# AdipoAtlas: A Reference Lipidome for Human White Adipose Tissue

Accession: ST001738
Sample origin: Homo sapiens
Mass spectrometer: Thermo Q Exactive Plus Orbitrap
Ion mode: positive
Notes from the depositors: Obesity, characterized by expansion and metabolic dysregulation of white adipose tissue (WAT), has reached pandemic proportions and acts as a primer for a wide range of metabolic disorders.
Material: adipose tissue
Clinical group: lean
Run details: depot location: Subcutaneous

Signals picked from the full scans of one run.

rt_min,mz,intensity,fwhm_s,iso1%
41.08,105.954,2.6e6,2,-
41.11,226.952,4.2e6,14,-
41.12,199.189,2.3e6,38,-
41.14,141.001,8.7e6,5,-
41.14,159.030,2.2e6,13,-
41.17,146.980,9.4e6,5,-
41.17,125.987,2.0e6,11,-
41.19,145.017,2.4e6,9,-
41.19,149.023,3.3e6,13,-
41.19,214.085,2.4e6,11,-
41.22,103.956,5.1e6,3,-
41.23,141.001,8.4e6,5,-
41.23,236.072,6.5e6,1173,-
41.23,214.095,2.7e6,20,-
41.25,105.954,2.4e6,10,-
41.25,102.128,1.1e8,3,-
41.25,103.956,5.3e6,4,-
41.26,164.013,2.6e6,22,-
41.26,214.085,2.5e6,9,-
41.29,158.027,2.9e7,20,-
41.29,105.954,2.3e6,3,-
41.30,141.001,8.6e6,4,-
41.31,100.076,4.4e6,24,-
41.31,159.011,2.3e6,3,-
41.32,103.956,5.7e6,4,-
41.32,214.085,2.3e6,12,-
41.39,144.982,2.0e7,3,-
41.39,105.954,2.5e6,6,-
41.41,146.980,1.0e7,13,-
41.41,214.095,2.2e6,8,-
41.42,103.956,5.4e6,4,-
41.43,214.085,2.5e6,13,-
41.46,214.085,2.2e6,5,-
41.47,144.982,2.1e7,6,-
41.47,141.001,8.8e6,10,-
41.48,146.980,9.4e6,5,-
41.48,226.952,4.1e6,6,-
41.48,149.023,3.6e6,17,-
41.50,145.017,2.5e6,20,-
41.50,159.011,2.2e6,6,-
41.51,214.095,2.3e6,10,10
41.52,159.030,2.0e6,2,-
41.53,100.076,4.3e6,20,-
41.54,164.013,2.7e6,23,-
41.56,226.952,4.1e6,7,-
41.56,105.954,2.5e6,7,-
41.59,214.084,2.7e6,15,-
41.61,159.011,2.0e6,4,-
41.63,214.095,2.0e6,18,-
41.66,144.982,2.1e7,11,-
41.66,146.980,1.0e7,9,-
41.66,141.001,8.7e6,4,-
41.68,100.076,3.8e6,5,-
41.70,146.980,9.9e6,3,-
41.70,103.956,5.6e6,15,-
41.72,149.023,3.6e6,3,-
41.72,159.011,2.4e6,6,-
41.76,141.001,9.4e6,7,-
41.76,105.954,2.7e6,10,-
41.76,214.095,2.5e6,15,-
41.76,226.952,4.2e6,6,-
41.76,145.017,2.3e6,4,-
41.76,214.085,2.1e6,7,-
41.78,146.980,9.8e6,7,-
41.78,103.956,5.8e6,5,-
41.78,164.013,2.8e6,11,-
41.79,226.952,3.9e6,2,-
41.79,145.017,2.3e6,4,-
41.80,149.024,3.4e6,4,-
41.84,158.027,2.9e7,5,7
41.84,149.023,3.7e6,8,-
41.85,144.982,2.1e7,4,-
41.85,141.001,8.7e6,5,-
41.85,214.084,2.7e6,15,-
41.87,103.956,5.7e6,10,-
41.89,105.954,2.5e6,6,-
41.92,158.027,2.8e7,2,-
41.95,144.982,2.0e7,4,-
41.98,158.027,3.1e7,9,-
41.98,146.980,1.0e7,3,-
41.98,226.952,4.2e6,4,-
42.00,159.011,2.3e6,12,-
42.01,144.982,2.3e7,6,-
42.01,164.013,2.6e6,12,-
42.02,141.000,8.9e6,7,-
42.02,105.954,2.7e6,21,-
42.02,214.085,2.8e6,15,-
42.05,214.095,2.2e6,19,5
42.06,159.011,2.1e6,3,-
42.09,226.952,3.9e6,4,-
42.10,158.027,2.9e7,6,7
42.11,103.956,5.8e6,7,-
42.11,214.085,2.6e6,13,-
42.12,146.980,1.0e7,12,6
42.13,159.011,1.9e6,4,-
42.14,199.189,2.2e6,53,9
42.14,144.982,2.2e7,7,-
42.17,102.128,1.1e8,3,-
42.17,149.023,3.6e6,24,-
42.18,103.956,5.9e6,3,-
42.20,164.013,2.5e6,5,-
42.21,125.986,2.0e6,7,-
42.22,158.027,3.0e7,3,-
42.22,103.956,5.7e6,10,-
42.23,214.084,2.5e6,7,-
42.27,144.982,2.0e7,4,-
42.28,158.027,2.8e7,6,-
42.30,144.982,2.3e7,6,-
42.32,146.980,1.1e7,3,5
42.32,105.954,2.7e6,13,-
42.33,164.013,2.9e6,12,-
42.33,145.017,2.4e6,8,-
42.34,158.027,2.8e7,2,-
42.36,214.084,2.5e6,6,-
42.38,105.954,3.0e6,21,-
42.38,214.095,2.7e6,23,-
42.40,158.027,3.0e7,4,-
42.42,144.982,2.1e7,5,-
42.42,103.956,6.0e6,5,-
42.44,164.013,2.5e6,2,-
42.46,145.017,2.4e6,4,-
42.46,159.011,2.2e6,5,-
42.48,141.001,8.7e6,4,-
42.48,214.085,2.7e6,12,-
42.49,158.027,2.8e7,4,-
42.50,103.956,5.9e6,3,-
42.50,226.952,4.1e6,11,-
42.51,144.982,2.2e7,4,-
42.51,217.089,2.0e6,154,-
42.52,159.030,2.2e6,35,-
42.54,159.011,2.0e6,4,-
42.58,214.084,2.5e6,5,-
42.59,145.017,2.5e6,8,-
42.64,141.001,9.0e6,15,-
42.64,103.956,5.9e6,9,-
42.64,214.095,2.2e6,19,-
42.65,144.982,2.2e7,4,-
42.65,158.027,2.9e7,7,-
42.67,149.023,3.5e6,7,-
42.68,146.980,1.1e7,21,-
42.68,164.013,2.8e6,8,-
42.69,145.017,2.4e6,3,-
42.71,226.952,4.2e6,5,-
42.72,144.982,2.2e7,5,-
42.72,214.084,2.6e6,17,-
42.73,146.980,1.0e7,4,-
42.74,214.095,2.1e6,7,-
42.76,103.956,5.6e6,3,-
42.76,125.986,1.9e6,9,-
42.77,214.085,2.2e6,3,-
42.78,149.023,3.6e6,3,-
42.78,145.017,2.4e6,7,-
42.78,214.095,2.1e6,8,-
42.79,226.952,4.1e6,5,-
42.80,158.027,3.0e7,6,-
42.80,216.086,1.7e7,134,-
42.80,103.956,6.0e6,5,-
42.80,105.954,2.8e6,9,-
42.83,159.011,2.7e6,12,-
42.86,164.013,2.7e6,3,-
42.90,103.956,6.1e6,5,-
42.91,105.954,2.7e6,5,-
42.91,145.017,2.4e6,6,-
42.93,214.095,2.7e6,12,-
42.94,226.952,4.1e6,12,-
42.94,105.954,2.7e6,3,-
42.94,159.030,2.0e6,17,-
42.95,100.076,4.5e6,44,-
42.95,214.084,2.7e6,9,-
42.95,145.017,2.1e6,3,-
42.97,103.956,5.8e6,3,-
42.97,144.982,2.0e7,2,-
42.98,164.013,3.1e6,6,-
42.98,159.011,2.4e6,6,-
43.00,199.189,2.5e6,155,-
43.02,214.084,2.7e6,8,-
43.03,144.982,2.3e7,4,-
43.04,141.001,8.3e6,3,-
43.04,105.954,3.0e6,17,-
43.04,146.980,1.1e7,16,-
43.04,164.013,2.8e6,5,-
43.08,158.027,3.1e7,19,-
43.08,149.023,3.5e6,6,-
43.09,141.001,9.0e6,4,8
43.09,103.956,6.0e6,6,-
43.10,214.084,2.5e6,11,-
43.10,144.982,2.3e7,5,-
43.10,226.952,4.0e6,12,-
43.11,146.980,1.0e7,4,-
43.13,214.095,2.3e6,27,10
43.15,159.011,2.2e6,4,-
43.17,177.055,2.3e6,40,-
43.18,145.017,2.1e6,4,-
43.19,159.011,1.9e6,4,-
43.21,141.001,8.8e6,8,-
43.23,146.980,1.1e7,24,-
43.23,159.011,2.4e6,5,-
43.24,103.956,6.0e6,6,-
43.24,214.085,2.2e6,3,-
43.25,125.987,2.1e6,21,6
